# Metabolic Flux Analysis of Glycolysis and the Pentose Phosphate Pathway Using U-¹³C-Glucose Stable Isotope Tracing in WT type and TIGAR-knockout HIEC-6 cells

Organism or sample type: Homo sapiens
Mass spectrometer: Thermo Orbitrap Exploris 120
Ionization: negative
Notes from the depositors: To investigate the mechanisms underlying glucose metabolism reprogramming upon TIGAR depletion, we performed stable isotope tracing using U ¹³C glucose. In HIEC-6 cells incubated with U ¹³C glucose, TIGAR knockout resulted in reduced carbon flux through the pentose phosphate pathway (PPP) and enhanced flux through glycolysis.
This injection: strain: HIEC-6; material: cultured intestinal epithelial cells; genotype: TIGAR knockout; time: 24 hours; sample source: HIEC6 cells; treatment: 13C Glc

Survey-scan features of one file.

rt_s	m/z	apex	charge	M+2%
61	167.834	2.5e5	-	-
61	118.927	2.6e5	-	-
61	154.947	2.0e5	-	-
62	168.989	5.0e5	1	-
62	144.866	4.2e5	-	-
62	73.029	2.6e5	-	-
63	142.925	3.3e5	-	-
63	118.927	2.5e5	-	-
63	167.834	2.2e5	-	-
63	168.989	5.3e5	-	-
63	375.031	5.0e5	1	-
63	139.076	4.7e5	-	-
63	159.939	4.9e5	-	-
64	142.925	3.0e5	-	-
64	101.061	5.1e5	-	-
64	205.048	3.3e5	-	-
65	216.854	1.5e6	-	-
65	168.989	5.1e5	-	-
65	492.967	2.3e5	1	-
65	136.892	1.4e6	-	-
65	185.070	4.4e5	1	-
65	73.029	2.9e5	-	-
65	411.104	3.0e5	-	-
65	283.992	2.6e5	1	-
65	299.007	2.4e5	1	-
66	216.854	1.7e6	-	-
66	117.929	9.0e5	-	-
66	264.981	5.4e5	1	-
66	300.005	4.2e5	-	-
66	452.974	3.9e5	1	-
66	287.051	3.8e5	-	-
66	316.890	2.8e5	1	-
66	389.122	7.0e5	1	-
66	205.048	4.6e5	1	-
66	322.984	4.2e5	-	-
66	217.854	4.2e5	1	-
66	275.961	2.8e5	1	-
66	241.025	2.1e5	-	-
66	223.028	2.0e6	-	-
66	202.079	6.6e5	-	-
66	355.045	3.0e5	1	-
66	194.906	2.1e6	-	-
66	268.044	4.8e5	1	-
66	203.087	4.7e5	-	-
67	101.061	7.2e5	1	-
67	135.895	4.6e5	-	-
68	163.840	6.4e5	-	-
68	165.837	6.6e5	-	-
68	118.927	2.8e5	-	-
68	159.939	4.7e5	1	-
68	142.925	3.1e5	-	-
68	168.989	5.3e5	-	-
68	73.029	2.6e5	-	-
69	160.936	1.3e6	-	-
69	118.927	2.4e5	-	-
69	139.077	5.5e5	-	-
69	159.939	4.6e5	-	-
69	115.040	2.7e5	-	-
69	146.863	2.3e5	-	-
71	154.947	2.4e5	-	-
71	146.966	3.0e5	-	-
72	522.284	3.0e5	1	-
72	118.927	2.6e5	-	-
72	146.966	3.2e5	-	-
72	216.854	5.8e5	-	-
72	142.925	2.9e5	-	-
73	168.989	5.0e5	-	-
73	141.017	8.9e5	-	-
73	154.947	2.2e5	-	-
73	194.906	1.8e6	-	-
73	159.939	4.6e5	-	-
73	134.047	3.3e5	-	-
74	159.939	4.6e5	-	-
75	82.954	4.7e5	-	-
75	136.892	9.5e5	-	-
75	619.289	3.6e5	-	-
76	168.989	4.9e5	-	-
76	146.966	2.9e5	-	-
77	144.866	2.6e5	-	-
77	168.989	5.1e5	-	-
77	154.947	2.4e5	-	-
77	142.925	3.0e5	-	-
77	73.029	2.4e5	-	-
78	194.906	1.8e6	-	-
78	234.976	1.2e6	-	-
78	141.017	8.4e5	-	-
78	118.927	2.6e5	-	-
79	181.051	3.5e5	1	-
79	168.989	4.5e5	-	-
79	239.103	3.5e5	-	-
79	144.866	2.8e5	-	-
80	126.905	4.7e5	-	-
80	141.017	8.7e5	-	-
80	599.320	7.3e5	-	-
80	168.989	4.6e5	-	-
80	142.925	2.9e5	-	-
80	190.859	2.4e5	-	-
81	201.026	2.2e5	-	-
81	146.863	2.0e5	-	-
81	226.830	8.1e5	-	-
81	205.119	6.0e5	-	-
81	127.051	3.3e5	-	-
81	144.866	3.1e5	-	-
81	159.939	4.5e5	-	-
81	154.947	2.3e5	-	-
82	315.027	2.7e5	-	-
82	198.088	1.9e6	1	-
82	168.989	4.9e5	-	-
82	127.051	3.5e5	1	-
82	146.966	3.3e5	-	-
83	597.305	3.0e5	-	-
83	243.062	1.0e6	1	-
83	168.989	4.5e5	-	-
83	279.039	3.9e5	1	35
83	158.939	1.3e6	-	-
84	141.017	8.5e5	-	-
84	73.029	2.5e5	-	-
84	119.947	2.5e5	-	-
84	600.314	2.2e5	-	-
84	135.031	1.6e6	1	-
85	159.939	4.4e5	-	-
85	146.966	3.1e5	-	-
85	251.970	2.5e5	1	-
85	194.906	1.9e6	-	-
86	141.017	8.0e5	-	-
86	121.030	8.5e5	1	-
86	165.837	2.4e5	-	-
86	159.939	4.2e5	-	-
86	273.128	3.6e5	1	7
86	73.029	2.3e5	-	-
87	112.052	9.3e5	1	2
87	118.927	2.8e5	-	-
87	192.067	2.7e5	-	-
87	114.934	5.0e5	-	-
87	229.930	3.2e5	-	-
87	154.947	2.7e5	-	-
87	117.929	1.1e6	-	-
87	99.926	2.6e5	-	-
87	168.989	4.9e5	1	-
88	114.949	2.4e5	-	-
88	159.939	4.2e5	-	-
88	118.927	2.3e5	-	-
89	194.906	1.8e6	-	-
89	234.976	1.3e6	-	-
89	163.840	3.7e5	-	-
89	146.966	2.8e5	-	-
89	168.989	4.3e5	-	-
90	159.939	4.3e5	-	-
90	165.837	3.7e5	-	-
90	146.966	3.6e5	-	-
90	119.947	2.4e5	-	-
90	116.972	2.3e5	-	-
90	141.017	8.8e5	-	-
91	271.940	2.8e5	-	-
91	141.017	9.9e5	-	-
91	168.989	4.5e5	-	-
91	165.837	3.5e5	-	-
92	159.939	4.1e5	1	-
92	234.991	3.1e5	1	-
93	141.017	9.5e5	-	-
93	223.075	3.8e5	1	-
93	211.929	2.0e5	-	-
93	209.046	4.2e5	1	-
94	146.863	3.3e5	-	-
94	144.866	5.1e5	-	-
94	190.859	3.6e5	-	-
94	192.856	2.5e5	-	-
94	208.119	2.2e5	1	-
94	219.875	2.1e5	-	-
95	171.885	1.8e6	-	-
95	217.878	9.8e5	-	-
95	173.882	5.9e5	-	-
95	125.892	3.8e5	-	-
95	216.880	4.1e5	-	-
95	106.918	1.8e6	-	-
95	235.844	4.5e5	-	-
95	73.029	2.9e5	-	-
96	486.876	3.9e5	-	-
96	115.921	3.8e5	-	-
96	245.886	3.3e5	-	-
96	456.839	2.6e5	-	-
96	249.892	1.7e6	-	-
96	161.914	1.2e6	-	-
96	201.906	7.0e5	-	-
96	231.944	6.1e5	-	-
96	371.861	2.5e5	-	-
96	571.854	2.4e5	-	-
96	587.828	2.1e5	-	-
96	225.927	1.4e6	-	-
96	401.899	5.1e5	-	-
96	316.921	2.7e5	-	-
96	417.873	2.5e5	-	-
96	241.923	2.2e5	-	-
96	151.913	2.0e5	-	-
97	202.079	1.8e6	1	-
97	203.087	1.3e6	-	-
97	201.071	5.1e5	1	23
97	336.973	2.4e5	-	-
97	240.925	2.8e5	-	-
97	245.888	2.7e5	-	-
